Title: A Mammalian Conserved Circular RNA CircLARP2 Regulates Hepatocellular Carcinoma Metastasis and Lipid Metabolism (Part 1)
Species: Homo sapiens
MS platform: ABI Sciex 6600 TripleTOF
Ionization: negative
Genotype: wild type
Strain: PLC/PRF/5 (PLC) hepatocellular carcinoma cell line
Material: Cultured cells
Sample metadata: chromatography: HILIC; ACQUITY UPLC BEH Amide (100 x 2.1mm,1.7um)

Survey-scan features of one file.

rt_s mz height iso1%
771 1029.6088 1.8e5 -
771 1035.6254 1.4e5 -
771 740.5626 1.3e5 -
772 1084.7163 5.4e5 71
772 796.5895 3.2e5 -
772 951.6817 1.9e5 -
772 848.5797 1.1e5 -
773 1260.7852 2.5e5 65
773 1146.7925 2.5e5 82
773 910.6544 2.2e5 62
773 980.6627 2.0e5 56
773 916.6402 2.0e5 -
773 766.5788 1.9e5 58
773 652.5906 1.9e5 -
773 1478.2168 1.7e5 109
773 909.6427 1.2e5 -
773 726.5473 1.1e5 -
774 987.6366 9.0e5 58
774 983.6224 1.5e5 -
774 1003.6079 1.1e5 -
775 626.5752 5.2e5 39
775 890.6981 4.8e5 56
775 849.6508 4.3e5 47
775 1163.7538 3.9e5 -
775 1738.3462 3.9e5 127
775 596.5647 3.8e5 39
775 788.5470 1.7e5 -
775 844.6923 1.6e5 63
775 810.6044 1.5e5 57
775 1741.3456 1.0e5 -
776 743.5814 1.0e6 -
776 874.6654 4.7e5 56
776 757.5962 4.6e5 -
776 1055.6249 4.4e5 54
776 1673.3693 3.2e5 -
776 842.6735 2.6e5 -
776 972.6606 1.6e5 79
776 1123.6136 1.6e5 66
776 1009.6269 1.3e5 82
776 917.6357 1.3e5 -
